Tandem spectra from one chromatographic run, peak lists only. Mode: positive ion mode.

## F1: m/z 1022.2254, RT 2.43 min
159.1176   32
337.2522   79
355.2633   865
356.2666   213
357.2686   33
373.2740   999
374.2769   233
375.2791   36
391.2834   128
392.2869   40
409.2948   23
817.5783   28

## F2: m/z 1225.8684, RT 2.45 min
337.2524   43
355.2639   475
356.2671   119
373.2747   999
374.2775   204
375.2799   27
391.2843   134
392.2864   29
817.5801   39

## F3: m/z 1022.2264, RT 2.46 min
147.1188   26
159.1174   44
161.1336   31
319.2411   40
337.2507   112
355.2631   898
356.2657   243
357.2697   71
373.2739   999
374.2764   312
375.2835   66
391.2845   170
392.2854   28
462.2650   42
498.2880   60
499.2841   28
516.2949   30
533.3213   36

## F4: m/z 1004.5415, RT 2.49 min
297.1857   44
337.2513   137
338.2556   33
352.1569   36
355.2661   36
462.2671   999
463.2687   237
464.2675   133
478.2589   70
480.2773   409
481.2797   151
482.2802   64
496.2733   31
498.2862   301
499.2908   45
500.2809   60
516.2964   45
596.2518   34

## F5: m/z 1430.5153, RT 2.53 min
159.1165   38
197.0862   34
337.2554   109
355.2626   569
356.2675   125
373.2731   999
374.2745   246
375.2787   80
389.2695   77
391.2834   994
392.2871   307
393.2874   49
409.2953   44
815.5707   37
817.5788   160
818.5836   134
819.5853   52
820.5823   33

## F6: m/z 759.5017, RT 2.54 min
159.1185   166
180.1018   189
181.1010   125
184.0722   546
287.2035   310
303.1640   130
305.2108   999
306.2146   185
315.1921   176
333.2108   152
337.2520   161
351.2147   221
352.2167   129
355.2626   873
356.2667   223
373.2757   478
374.2785   134
389.2587   125

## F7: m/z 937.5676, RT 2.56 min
197.0816   95
353.2491   51
355.2634   396
356.2643   87
357.2687   67
373.2739   497
374.2773   169
389.2733   76
391.2821   103
395.2933   179
396.2964   61
397.3101   719
398.3133   161
407.2797   58
413.3035   999
414.3066   336
415.3198   556
416.3227   141

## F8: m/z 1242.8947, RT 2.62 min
355.2635   88
356.2667   24
373.2740   999
374.2776   227
375.2797   33
391.2845   106
392.2886   33
426.3206   249
427.3229   63
431.2759   78
449.2889   21
799.5711   50
800.5720   22
817.5794   174
818.5826   95
819.5877   27

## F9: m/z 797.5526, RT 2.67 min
159.1172   110
175.1487   93
213.1642   88
247.1701   95
335.2343   139
337.2509   134
353.2473   300
355.2628   999
356.2666   162
357.2770   186
371.2543   237
373.2726   765
374.2772   135
387.2536   87
389.2650   365
390.2768   99
391.2808   170
407.2763   110

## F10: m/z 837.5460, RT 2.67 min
354.2482   34
355.2619   119
356.2666   43
357.2626   26
373.2738   181
374.2760   87
389.2694   22
391.2841   24
426.3248   27
427.2320   24
429.2602   424
430.2661   122
431.2765   999
432.2028   31
432.2798   255
433.2814   48
447.2728   32
449.2890   73

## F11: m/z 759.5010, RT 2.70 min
177.1287   116
180.1027   129
184.0379   121
184.0728   999
245.1497   166
305.2116   370
306.2128   190
319.2369   133
335.2203   125
349.1978   120
353.2444   148
355.2628   246
356.2681   243
357.2050   123
371.2556   177
373.2728   500
374.2831   204
389.2740   118

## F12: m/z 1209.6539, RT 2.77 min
202.0846   41
303.1711   21
313.1526   344
314.1563   60
315.1680   49
325.1527   192
326.1553   33
327.1690   26
490.2303   24
615.3147   999
616.3181   393
617.3285   324
618.3318   96
619.3417   44

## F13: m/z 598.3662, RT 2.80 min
124.0757   28
180.1028   999
181.1063   223
182.1079   39
303.1700   110
304.1745   55
345.1786   31
470.2652   29

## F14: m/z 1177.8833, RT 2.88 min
339.2690   68
357.2787   999
358.2820   270
359.2843   36
375.2887   231
376.2909   47

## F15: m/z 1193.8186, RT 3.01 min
391.2837   24
411.2495   223
412.2517   44
413.2650   999
414.2697   311
415.2733   71
431.2763   40
801.5271   29
802.5295   26
803.5390   84
804.5443   41

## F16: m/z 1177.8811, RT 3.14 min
181.1236   21
201.1665   20
247.1689   23
339.2673   62
340.2681   20
355.2648   59
356.2665   25
357.2788   999
358.2303   21
358.2799   265
359.2838   42
373.2739   189
374.2779   57
375.2872   60
376.2896   27
391.2830   98
392.2864   25
749.5615   28

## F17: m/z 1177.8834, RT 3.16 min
339.2691   30
357.2799   999
358.2827   206
359.2855   28
375.2898   180
376.2922   40
393.2994   21
785.5906   98
786.5933   48

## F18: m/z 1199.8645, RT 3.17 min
413.2664   84
414.2690   21
415.2827   999
416.2858   231
417.2880   39
433.2927   116
434.2958   29
807.5728   132
808.5748   62

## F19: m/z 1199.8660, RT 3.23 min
413.2664   51
415.2828   999
416.2852   229
417.2883   33
433.2928   240
434.2957   50
807.5720   147
808.5764   72
809.5777   23

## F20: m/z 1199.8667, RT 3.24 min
413.2655   110
414.2701   30
415.2824   999
416.2850   234
417.2883   32
433.2924   186
434.2954   51
807.5715   133
808.5747   66

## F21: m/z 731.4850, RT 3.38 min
126.0180   32
137.0606   32
184.0729   347
283.2014   33
321.1823   698
322.1856   160
337.2320   58
339.1926   999
339.2527   78
340.1963   283
341.1396   35
341.1983   32
357.2849   43
413.2716   72
415.2489   65
415.2865   103
416.2844   43
433.2916   52

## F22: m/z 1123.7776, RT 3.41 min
184.0752   47
321.1823   255
322.1871   71
337.1793   22
339.0903   24
339.1934   999
339.2526   28
340.1967   311
341.2047   45
357.2058   56
413.2628   33
415.2834   209
433.2901   41
731.4762   88
732.3840   23
732.4843   26
733.4031   35
733.4958   25

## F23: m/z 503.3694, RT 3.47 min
95.0887   108
108.0573   113
123.1219   116
135.1199   188
151.1117   111
160.0830   108
173.1311   149
184.0736   263
225.1605   108
258.1192   111
263.1504   125
303.2141   111
326.1757   111
337.2651   111
363.2968   125
485.3627   122
501.3565   302
503.3685   999

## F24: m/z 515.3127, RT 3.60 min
86.0969   25
104.1072   349
146.9820   262
164.9936   37
184.0738   40
240.1009   21
313.2742   260
314.2789   37
415.2212   31
459.2481   999
460.2496   157
478.3293   25

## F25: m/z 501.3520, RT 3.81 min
86.0977   72
97.1014   54
104.1058   155
105.1113   87
111.0483   99
119.0876   71
173.1095   59
184.0733   232
185.0410   56
185.0773   230
185.1331   62
186.0773   65
217.1574   62
443.2547   130
445.2680   63
498.3366   56
499.3391   93
501.3562   999

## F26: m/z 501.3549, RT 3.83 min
101.1097   59
104.1084   167
126.0202   59
159.1170   75
165.0876   58
171.0680   55
184.0747   182
185.0748   126
200.9248   55
202.1088   94
279.2341   55
431.2266   55
443.2543   112
445.2596   59
484.3467   65
498.3467   58
499.3406   75
501.3524   999

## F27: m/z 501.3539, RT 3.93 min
86.0996   67
104.1113   65
121.0668   63
123.1065   58
125.0607   74
159.0994   58
171.0839   117
184.0744   119
188.1173   63
189.1275   58
194.1075   58
209.1195   72
235.1275   61
243.1275   60
351.3477   60
483.3523   82
499.3638   151
501.3522   999

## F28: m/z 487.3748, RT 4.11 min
108.0884   70
133.0984   70
165.0902   68
184.0779   70
187.1127   74
204.9816   72
206.1490   63
221.1164   63
257.1828   78
263.1280   72
297.1933   44
310.3189   63
342.2107   70
354.6552   95
454.1134   74
485.7734   72
487.3763   999

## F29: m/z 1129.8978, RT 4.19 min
149.1332   34
163.1481   37
169.1226   25
177.1642   33
191.1809   32
195.1384   40
205.1964   27
209.1553   34
223.1690   31
245.2266   25
249.1864   39
263.2005   39
323.2738   59
341.2848   163
342.2874   36
359.2946   999
360.2979   217
361.3018   35

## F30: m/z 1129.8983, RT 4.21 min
149.1333   42
163.1490   37
169.1225   31
177.1646   35
191.1800   30
195.1389   38
209.1553   32
223.1699   40
245.2263   27
249.1841   38
263.2012   26
277.2158   24
323.2728   67
341.2839   141
342.2861   40
359.2947   999
360.2977   235
361.2993   35

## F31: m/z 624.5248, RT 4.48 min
323.2564   999
324.2591   200
325.2621   24
540.0051   28
622.0283   179

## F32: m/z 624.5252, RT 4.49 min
323.2563   999
324.2592   213
325.2611   25
540.0050   28
622.0277   230

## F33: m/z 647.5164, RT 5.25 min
136.0367   73
137.0962   89
161.1360   73
165.0916   405
166.0823   73
184.0683   105
223.0988   75
276.2141   89
282.2770   73
315.1952   82
334.9519   80
335.2555   999
336.2583   312
337.1057   75
347.1982   152
504.7755   86
532.4451   73
645.4199   80

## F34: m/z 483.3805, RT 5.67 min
147.1263   36
165.0917   282
166.0810   40
203.0703   54
225.0963   39
226.1133   41
321.1677   46
321.2780   121
322.2896   36
453.3686   80
454.3665   37
455.2262   34
465.3293   57
481.2631   24
481.3652   57
483.3798   999

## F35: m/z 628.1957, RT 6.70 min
167.0559   213
223.0646   896
225.0441   635
267.0004   184
281.0529   239
285.0089   402
299.0602   560
300.0606   244
303.0234   266
343.1030   132
355.0709   999
356.0721   498
357.0667   351
359.0294   252
360.0300   156
361.0286   160
371.1017   296
373.0834   274

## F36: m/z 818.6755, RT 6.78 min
146.9837   92
184.0726   999
185.0820   123
186.0817   66
252.2660   83
264.2706   83
282.2820   314
300.2912   111
309.2602   61
356.3546   75
563.3788   66
632.5045   66
638.6062   332
639.6180   228
656.6208   70
728.4948   62
754.5008   70
815.5526   64

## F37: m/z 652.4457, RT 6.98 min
109.1054   92
179.1910   82
184.0735   103
202.1266   115
218.1554   999
218.1889   82
219.1553   167
252.2640   238
264.2666   190
265.2581   108
282.2844   80
283.2750   112
411.6590   80
435.2243   89
435.2990   706
436.3047   362
443.2567   80
649.4534   89

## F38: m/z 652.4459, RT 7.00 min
50.0412   56
176.1617   59
178.1243   116
184.0777   101
190.1194   81
218.1534   946
218.2360   73
219.1561   116
220.1615   112
258.1780   74
264.2701   125
282.2740   71
284.2922   79
435.2449   60
435.2987   999
436.3030   206
437.2984   101
636.4254   67

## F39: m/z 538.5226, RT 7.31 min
93.0743   89
109.1013   73
135.1187   78
179.1670   84
252.2650   141
253.2703   75
260.1650   87
264.2695   999
265.2403   94
265.2721   420
282.2785   591
283.2776   155
284.2905   100
299.3074   82
300.2845   110
355.0758   84
497.2701   201
500.4237   75

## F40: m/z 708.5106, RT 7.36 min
109.0992   38
184.0736   999
185.0782   101
233.1670   49
439.2050   62
495.2639   268
496.2687   91
497.2614   38
551.3281   234
552.3268   100
553.3402   41
607.3899   251
608.3936   80
609.3867   51
663.4504   120
664.4529   45
665.4354   40
706.5246   50

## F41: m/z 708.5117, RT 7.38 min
125.0037   61
184.0740   999
185.0767   151
359.0945   37
363.1681   60
439.2019   55
495.2649   260
496.2663   143
496.3388   38
551.3266   492
552.3279   163
607.3895   225
608.3940   128
609.4017   41
663.4528   192
664.4615   183
665.4636   45
706.5239   60

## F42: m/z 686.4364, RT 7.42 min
149.0992   28
153.0989   27
164.0074   32
264.2655   31
265.2542   32
282.2830   65
300.2874   61
313.2754   34
393.3108   29
496.2646   28
497.2656   30
523.2952   42
553.3532   32
631.6157   34
666.4656   41
666.6367   41
667.6497   31
686.4389   999

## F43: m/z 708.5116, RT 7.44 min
104.1053   52
158.0840   42
184.0740   999
185.0751   121
291.1248   45
383.1017   46
383.1429   46
439.2037   122
440.2076   54
495.2668   401
496.2699   122
551.3286   419
552.3315   197
607.3885   410
608.3941   225
663.4518   257
664.4562   69
665.4662   58

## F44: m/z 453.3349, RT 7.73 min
111.0296   28
160.1186   31
179.9969   23
187.0371   999
188.0400   156
189.0457   51
205.0148   36
205.0514   66
228.0660   23
453.3360   117

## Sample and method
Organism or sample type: Mus musculus
Acquired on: impact
Genotype: ApoE knockout
Material: feces
Project: ApoE-Knockout Mice Hypoxia Antibiotics
Tags: Fecal, Mouse, Hypoxia
